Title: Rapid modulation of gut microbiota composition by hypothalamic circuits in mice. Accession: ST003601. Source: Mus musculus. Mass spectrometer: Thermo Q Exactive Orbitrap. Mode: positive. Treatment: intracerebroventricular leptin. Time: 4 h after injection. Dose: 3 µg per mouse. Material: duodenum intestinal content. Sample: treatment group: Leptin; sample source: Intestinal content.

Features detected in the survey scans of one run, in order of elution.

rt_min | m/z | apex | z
15.95 | 541.2980 | 2.0e5 | -
15.95 | 107.9669 | 2.0e5 | -
15.95 | 347.2286 | 1.6e5 | -
15.95 | 492.2421 | 1.5e5 | -
15.95 | 521.5122 | 1.5e5 | -
15.95 | 418.2657 | 1.3e5 | -
15.95 | 81.0423 | 1.3e5 | -
15.95 | 306.2788 | 1.1e5 | -
15.95 | 202.1549 | 6.3e4 | -
15.95 | 199.9752 | 4.5e4 | -
15.95 | 154.0611 | 4.1e4 | -
15.95 | 414.2705 | 4.0e4 | -
15.95 | 213.9827 | 4.0e4 | -
15.95 | 396.3103 | 3.8e4 | -
15.95 | 371.2398 | 3.6e4 | -
15.95 | 158.9641 | 3.4e4 | -
15.95 | 282.1193 | 3.3e4 | -
15.95 | 179.1179 | 3.2e4 | -
16.00 | 260.1966 | 1.5e6 | 1
16.00 | 443.2246 | 7.9e4 | -
16.00 | 192.0749 | 5.8e4 | -
16.00 | 476.3061 | 3.2e4 | -
16.05 | 259.0857 | 1.2e6 | -
16.05 | 359.2284 | 6.3e4 | -
16.11 | 329.2179 | 1.4e5 | -
16.16 | 110.0714 | 1.7e6 | -
16.16 | 118.0792 | 8.4e5 | -
16.16 | 157.0738 | 4.9e5 | -
16.16 | 164.0847 | 4.1e5 | -
16.16 | 311.1460 | 2.4e5 | -
16.16 | 148.0969 | 2.3e5 | -
16.16 | 331.2085 | 1.6e5 | -
16.16 | 324.1662 | 1.4e5 | -
16.16 | 215.1389 | 1.4e5 | -
16.16 | 294.2173 | 1.4e5 | -
16.16 | 269.1354 | 1.4e5 | -
16.16 | 224.0515 | 1.3e5 | -
16.16 | 93.0448 | 1.3e5 | -
16.16 | 352.2961 | 1.1e5 | -
16.16 | 333.1152 | 8.9e4 | -
16.16 | 194.0326 | 7.7e4 | -
16.16 | 105.0696 | 7.4e4 | -
16.16 | 142.0612 | 6.7e4 | -
16.16 | 181.0719 | 6.6e4 | -
16.16 | 148.0798 | 6.4e4 | -
16.16 | 355.1719 | 6.1e4 | -
16.16 | 160.1332 | 6.0e4 | -
16.16 | 210.1124 | 5.6e4 | -
16.16 | 138.0550 | 5.2e4 | -
16.16 | 213.1232 | 4.9e4 | -
16.16 | 127.0611 | 3.7e4 | -
16.16 | 219.1127 | 3.4e4 | -
16.16 | 146.0965 | 3.3e4 | -
16.21 | 178.0586 | 1.5e6 | -
16.21 | 79.9898 | 7.1e5 | -
16.21 | 187.0699 | 3.1e5 | -
16.21 | 156.0713 | 2.8e5 | -
16.21 | 200.0406 | 2.8e5 | -
16.21 | 306.1591 | 2.1e5 | -
16.21 | 317.2181 | 1.6e5 | -
16.21 | 164.0913 | 1.6e5 | -
16.21 | 256.0013 | 1.1e5 | -
16.21 | 82.0525 | 8.3e4 | -
16.21 | 339.1423 | 8.0e4 | -
16.21 | 441.3399 | 4.1e4 | -
16.21 | 167.0927 | 3.5e4 | -
16.27 | 60.0811 | 2.8e5 | -
16.27 | 274.2122 | 1.2e5 | -
16.27 | 492.7435 | 9.0e4 | -
16.27 | 598.2942 | 5.0e4 | -
16.27 | 245.9723 | 4.7e4 | -
16.27 | 277.9833 | 4.3e4 | -
16.27 | 148.0869 | 3.0e4 | -
16.27 | 400.3206 | 2.8e4 | -
16.32 | 150.0584 | 1.7e6 | -
16.32 | 122.0844 | 8.5e5 | -
16.32 | 72.0809 | 5.5e5 | -
16.32 | 107.9669 | 2.7e5 | -
16.32 | 118.0662 | 2.1e5 | -
16.32 | 343.2333 | 4.8e4 | -
16.32 | 142.0974 | 2.8e4 | -
16.37 | 161.1284 | 3.2e5 | -
16.37 | 124.0869 | 2.0e5 | -
16.37 | 253.1293 | 1.3e5 | -
16.37 | 315.2024 | 8.1e4 | -
16.37 | 312.1662 | 5.6e4 | -
16.37 | 123.0997 | 5.2e4 | -
16.37 | 373.3137 | 2.6e4 | -
16.43 | 883.4748 | 8.0e4 | -
16.43 | 166.1226 | 4.3e4 | -
16.48 | 175.1439 | 1.3e6 | 1
16.48 | 303.2024 | 2.7e5 | -
16.48 | 115.0726 | 3.9e4 | -
16.48 | 115.0502 | 3.2e4 | -
16.53 | 197.1009 | 8.9e5 | 1
16.53 | 349.2303 | 7.1e5 | -
16.53 | 489.1145 | 5.3e5 | 1
16.53 | 176.1165 | 4.7e5 | -
16.53 | 83.0629 | 4.0e5 | -
16.53 | 130.0974 | 2.6e5 | -
16.53 | 371.2121 | 1.7e5 | -
16.53 | 158.0924 | 1.7e5 | -
16.53 | 275.0435 | 1.3e5 | -
16.53 | 184.1239 | 1.3e5 | -
16.53 | 444.2815 | 1.1e5 | -
16.53 | 358.1847 | 1.0e5 | -
16.53 | 260.0963 | 6.3e4 | -
16.53 | 213.0747 | 6.0e4 | -
16.53 | 207.1090 | 5.5e4 | -
16.53 | 212.1392 | 4.9e4 | -
16.53 | 89.1073 | 4.8e4 | -
16.53 | 297.0252 | 3.1e4 | -
16.53 | 419.7423 | 3.0e4 | -
16.59 | 137.0458 | 1.4e6 | -
16.59 | 375.2346 | 2.6e5 | -
16.59 | 361.1979 | 2.0e5 | -
16.59 | 70.0653 | 1.7e5 | -
16.59 | 219.0828 | 8.6e4 | -
16.59 | 154.0862 | 4.0e4 | -
16.64 | 170.0924 | 1.1e6 | -
16.64 | 114.0553 | 1.0e5 | -
16.64 | 282.0782 | 7.5e4 | -
16.64 | 191.1390 | 6.8e4 | -
16.64 | 511.0964 | 6.1e4 | -
16.64 | 84.0663 | 5.8e4 | -
16.64 | 132.1131 | 4.2e4 | -
16.64 | 100.0393 | 3.7e4 | -
16.69 | 257.1242 | 6.6e5 | -
16.69 | 274.1871 | 6.6e5 | 1
16.69 | 114.0630 | 3.8e5 | -
16.69 | 241.1293 | 3.5e5 | -
16.69 | 260.1715 | 3.1e5 | -
16.69 | 246.1810 | 2.1e5 | -
16.69 | 206.0552 | 1.8e5 | -
16.69 | 338.1819 | 1.6e5 | -
16.69 | 83.0407 | 1.2e5 | -
16.69 | 114.0346 | 1.0e5 | -
16.69 | 181.1335 | 8.9e4 | -
16.69 | 282.2788 | 7.0e4 | -
16.69 | 114.0757 | 5.6e4 | -
16.69 | 241.0016 | 4.6e4 | -
16.69 | 175.0866 | 3.4e4 | -
16.75 | 298.1507 | 7.2e4 | -
16.75 | 192.9445 | 6.2e4 | -
16.75 | 158.9640 | 5.0e4 | -
16.75 | 242.1496 | 4.2e4 | -
16.75 | 140.1069 | 3.3e4 | -
16.75 | 310.3100 | 2.7e4 | -
16.80 | 347.2286 | 1.3e5 | -
16.80 | 333.1918 | 8.3e4 | -
16.80 | 186.1238 | 8.0e4 | -
16.80 | 95.0573 | 3.5e4 | -
16.86 | 570.3244 | 1.7e5 | -
16.86 | 333.2129 | 1.0e5 | -
16.91 | 214.6470 | 3.6e5 | -
16.91 | 169.0945 | 3.4e5 | -
16.91 | 242.6418 | 2.5e5 | 2
16.91 | 289.1868 | 2.4e5 | -
16.91 | 247.0374 | 1.6e5 | -
16.91 | 343.2085 | 1.5e5 | -
16.91 | 152.0221 | 1.0e5 | -
16.91 | 267.0618 | 4.8e4 | -
16.91 | 237.0086 | 4.8e4 | -
16.91 | 72.0445 | 3.0e4 | -
16.96 | 137.0458 | 1.6e6 | -
16.96 | 62.0603 | 8.3e5 | -
16.96 | 357.2492 | 8.0e5 | 1
16.96 | 136.0482 | 5.6e5 | -
16.96 | 84.0808 | 5.6e5 | -
16.96 | 118.0662 | 5.4e5 | -
16.96 | 72.0809 | 5.0e5 | -
16.96 | 272.1714 | 4.0e5 | -
16.96 | 125.0710 | 4.0e5 | -
16.96 | 129.1022 | 3.7e5 | -
16.96 | 137.1035 | 2.6e5 | -
16.96 | 191.0767 | 2.5e5 | -
16.96 | 146.1652 | 2.5e5 | -
16.96 | 216.2069 | 2.1e5 | -
16.96 | 148.1099 | 2.0e5 | -
16.96 | 347.1373 | 1.3e5 | -
16.96 | 154.1237 | 1.3e5 | -
16.96 | 120.0948 | 1.2e5 | -
16.96 | 187.1805 | 1.1e5 | -
16.96 | 90.0944 | 7.1e4 | -
16.96 | 121.0761 | 6.3e4 | -
16.96 | 269.0193 | 6.1e4 | -
16.96 | 171.1127 | 5.9e4 | -
16.96 | 159.1128 | 5.0e4 | -
16.96 | 184.1080 | 3.9e4 | -
16.96 | 172.1080 | 3.8e4 | -
16.96 | 172.1331 | 3.5e4 | -
16.96 | 224.1280 | 3.1e4 | -
16.96 | 376.3411 | 2.8e4 | -
16.96 | 113.1074 | 2.7e4 | -
17.02 | 232.1654 | 4.7e5 | -
17.02 | 462.2667 | 1.4e5 | -
17.02 | 173.1285 | 1.2e5 | -
17.02 | 438.2342 | 8.9e4 | -
17.02 | 576.3247 | 4.1e4 | -
17.02 | 209.1032 | 3.7e4 | -
17.02 | 183.1127 | 3.5e4 | -
17.02 | 174.1125 | 3.0e4 | -
17.07 | 185.1284 | 1.1e6 | 2
17.07 | 369.2492 | 4.0e5 | 1
17.07 | 288.6660 | 6.7e4 | -
17.07 | 254.0720 | 3.0e4 | -
17.12 | 246.1810 | 8.1e5 | 1
17.12 | 399.1439 | 4.0e4 | -
17.12 | 166.0724 | 3.9e4 | -
17.12 | 85.0607 | 3.3e4 | -
17.12 | 145.0971 | 3.1e4 | -
17.12 | 127.0603 | 3.1e4 | -
17.18 | 123.5942 | 2.8e5 | -
17.18 | 257.1241 | 2.6e5 | -
17.18 | 205.1546 | 2.4e5 | -
17.18 | 290.1819 | 1.9e5 | -
17.18 | 475.2410 | 1.7e5 | -
17.23 | 128.0706 | 5.9e5 | -
17.23 | 329.1928 | 1.2e5 | -
17.23 | 430.2661 | 1.0e5 | -
17.23 | 131.1204 | 2.9e4 | -
17.23 | 146.0965 | 2.7e4 | -
17.28 | 88.0757 | 8.5e5 | -
17.28 | 187.1441 | 6.3e4 | -
17.28 | 105.0699 | 5.7e4 | -
17.28 | 123.0917 | 4.5e4 | -
17.28 | 150.1278 | 4.2e4 | -
17.28 | 639.5736 | 4.1e4 | -
17.28 | 95.0635 | 3.8e4 | -
17.28 | 198.0042 | 2.6e4 | -
17.33 | 144.9822 | 1.2e6 | -
17.33 | 123.0553 | 9.7e5 | -
17.33 | 79.9898 | 7.1e5 | -
17.33 | 260.1967 | 4.7e5 | -
17.33 | 115.0866 | 4.2e5 | -
17.33 | 315.2024 | 2.7e5 | 1
17.33 | 317.1928 | 2.1e5 | -
17.33 | 246.1559 | 1.3e5 | -
17.33 | 177.0609 | 1.0e5 | -
17.33 | 345.2128 | 9.0e4 | -
17.33 | 233.0218 | 5.8e4 | -
17.33 | 152.1070 | 5.3e4 | -
17.33 | 92.0369 | 4.2e4 | -
17.33 | 337.1843 | 4.0e4 | -
17.33 | 150.0914 | 3.7e4 | -
17.33 | 214.1186 | 3.6e4 | -
17.33 | 168.1131 | 2.9e4 | -
17.33 | 146.0601 | 2.9e4 | -
17.33 | 438.3213 | 2.7e4 | -
17.39 | 104.0706 | 8.9e5 | -
17.39 | 338.1817 | 1.7e5 | -
17.39 | 228.0074 | 3.0e4 | -
17.39 | 159.1240 | 2.9e4 | -
17.39 | 124.0393 | 2.7e4 | -
17.44 | 262.1759 | 6.7e4 | -
17.44 | 83.0711 | 2.8e4 | -
17.49 | 428.7842 | 6.5e4 | -
17.55 | 244.1290 | 6.7e4 | -
17.55 | 310.1757 | 6.2e4 | -
17.60 | 137.0458 | 1.2e6 | -
17.60 | 284.1351 | 8.3e4 | -
17.60 | 135.0878 | 5.4e4 | -
17.66 | 288.2278 | 1.8e5 | -
17.66 | 243.1086 | 9.3e4 | -
17.66 | 218.1498 | 7.1e4 | -
17.71 | 213.0981 | 6.6e5 | -
17.71 | 61.0399 | 3.2e5 | -
17.71 | 270.1195 | 2.2e5 | -
17.71 | 213.6391 | 1.4e5 | -
17.71 | 83.0402 | 1.4e5 | -
17.71 | 301.1867 | 8.8e4 | -
17.71 | 114.0337 | 8.5e4 | -
17.71 | 144.6177 | 7.5e4 | -
17.71 | 235.0800 | 6.8e4 | -
17.71 | 292.1013 | 6.4e4 | -
17.71 | 291.0325 | 4.7e4 | -
17.71 | 132.0966 | 4.0e4 | -
17.71 | 330.2788 | 3.7e4 | -
17.71 | 92.0592 | 3.4e4 | -
17.71 | 194.0482 | 3.4e4 | -
17.71 | 95.0573 | 3.1e4 | -
17.76 | 104.0706 | 1.1e6 | -
17.76 | 289.1867 | 1.3e5 | -
17.87 | 144.9822 | 1.1e6 | -
17.87 | 141.1134 | 5.8e5 | -
17.87 | 142.9386 | 7.6e4 | -
17.87 | 114.0742 | 5.0e4 | -
17.87 | 138.1025 | 3.4e4 | -
17.93 | 246.1559 | 5.5e5 | -
17.93 | 167.1179 | 6.4e4 | -
17.93 | 183.9651 | 3.9e4 | -
17.98 | 173.1649 | 4.6e4 | -
18.03 | 151.6255 | 4.2e5 | 2
18.03 | 112.0394 | 3.3e4 | -
18.09 | 276.1664 | 1.2e6 | -
18.09 | 144.9821 | 1.1e6 | -
18.09 | 104.0706 | 1.1e6 | -
18.09 | 141.1134 | 5.5e5 | -
18.09 | 83.0578 | 3.4e5 | -
18.09 | 110.0600 | 1.3e5 | -
18.09 | 287.2438 | 9.6e4 | -
18.09 | 230.2113 | 2.8e4 | -
18.09 | 345.0778 | 2.6e4 | -
18.14 | 170.1651 | 5.0e5 | -
18.14 | 232.1403 | 1.7e5 | -
18.14 | 349.2077 | 1.2e5 | -
18.14 | 83.0810 | 1.2e5 | -
18.14 | 275.1711 | 8.7e4 | -
18.14 | 179.1179 | 3.1e4 | -
18.14 | 200.9964 | 2.9e4 | -
18.19 | 199.1430 | 8.3e4 | -
18.19 | 305.1815 | 5.4e4 | -
18.19 | 121.0838 | 5.1e4 | -
18.19 | 129.1047 | 4.8e4 | -
18.19 | 116.0667 | 3.3e4 | -
18.19 | 142.0975 | 3.2e4 | -
18.19 | 132.1131 | 2.9e4 | -
18.19 | 77.0364 | 2.8e4 | -
18.19 | 294.2271 | 2.7e4 | -
18.25 | 61.0399 | 3.7e5 | -
18.30 | 130.0863 | 1.6e6 | -
18.30 | 150.0583 | 1.3e6 | -
18.30 | 79.9898 | 6.2e5 | -
18.30 | 218.1498 | 4.8e5 | -
18.30 | 240.1316 | 8.0e4 | -
18.30 | 169.0971 | 6.4e4 | -
18.30 | 155.0752 | 4.7e4 | -
18.30 | 138.1157 | 4.4e4 | -
18.30 | 164.9205 | 4.0e4 | -
18.30 | 295.2263 | 3.9e4 | -
18.30 | 148.0426 | 3.9e4 | -
18.30 | 158.0811 | 3.9e4 | -
18.30 | 168.0655 | 3.0e4 | -
18.30 | 172.0967 | 2.9e4 | -
18.30 | 157.1084 | 2.6e4 | -
18.35 | 114.0345 | 7.5e4 | -
18.41 | 289.1616 | 6.5e4 | -
18.46 | 248.1602 | 1.4e6 | 1
18.46 | 161.1284 | 6.7e5 | -
18.46 | 270.1421 | 2.5e5 | -
18.46 | 291.1846 | 1.1e5 | -
18.46 | 310.3100 | 3.6e4 | -
18.46 | 222.1122 | 3.1e4 | -
18.46 | 146.0600 | 2.8e4 | -
18.46 | 786.5976 | 2.7e4 | -
18.52 | 139.0978 | 1.9e5 | -
18.52 | 204.1342 | 1.8e5 | -
18.52 | 175.9542 | 6.7e4 | -
18.52 | 572.2422 | 6.6e4 | -
18.52 | 122.0703 | 4.2e4 | -
18.52 | 92.0368 | 3.2e4 | -
18.57 | 115.0725 | 3.8e4 | -
18.63 | 262.1508 | 2.5e5 | -
18.63 | 246.1559 | 9.6e4 | -
18.73 | 182.9851 | 1.1e6 | -
18.73 | 104.0706 | 1.0e6 | -
18.73 | 111.0554 | 4.9e5 | -
18.73 | 114.0622 | 2.9e5 | -
18.73 | 206.1519 | 2.6e5 | 2
18.73 | 118.0662 | 1.5e5 | -
18.73 | 218.1498 | 1.2e5 | -
18.73 | 261.1554 | 9.0e4 | -
18.73 | 158.9640 | 7.5e4 | -
18.73 | 121.0840 | 4.1e4 | -
18.73 | 226.1548 | 3.8e4 | -
18.73 | 175.0865 | 3.5e4 | -
18.73 | 126.1278 | 3.2e4 | -
18.73 | 85.0760 | 3.0e4 | -
18.73 | 227.1389 | 2.6e4 | -
18.79 | 83.0803 | 1.1e5 | -
18.79 | 95.0574 | 3.8e4 | -
18.79 | 154.0611 | 3.1e4 | -
18.84 | 175.1441 | 5.1e4 | -
18.84 | 213.1233 | 3.9e4 | -
18.89 | 158.0925 | 3.1e4 | -
18.89 | 208.1191 | 2.8e4 | -
18.89 | 161.0790 | 2.7e4 | -
18.89 | 142.0499 | 2.6e4 | -
18.95 | 234.1446 | 2.0e5 | -
18.95 | 240.9436 | 3.9e4 | -
18.95 | 247.1010 | 3.3e4 | -
18.95 | 629.2622 | 3.2e4 | -
18.95 | 195.1129 | 3.0e4 | -
18.95 | 236.9069 | 2.7e4 | -
18.95 | 308.0908 | 2.6e4 | -
19.05 | 228.0073 | 3.1e4 | -
19.05 | 204.1230 | 2.6e4 | -
19.11 | 156.1495 | 8.0e4 | -
19.11 | 115.0725 | 3.4e4 | -
19.16 | 144.9821 | 1.2e6 | -
19.16 | 142.9480 | 1.0e5 | -
19.16 | 114.0996 | 8.5e4 | -
19.16 | 156.1131 | 3.5e4 | -
19.21 | 126.1025 | 1.7e6 | 1
19.21 | 76.0394 | 1.1e6 | -
19.21 | 109.0761 | 7.1e4 | -
19.21 | 227.9255 | 3.6e4 | -
19.21 | 172.1080 | 3.4e4 | -
19.21 | 186.0761 | 3.4e4 | -
19.21 | 400.2953 | 3.2e4 | -
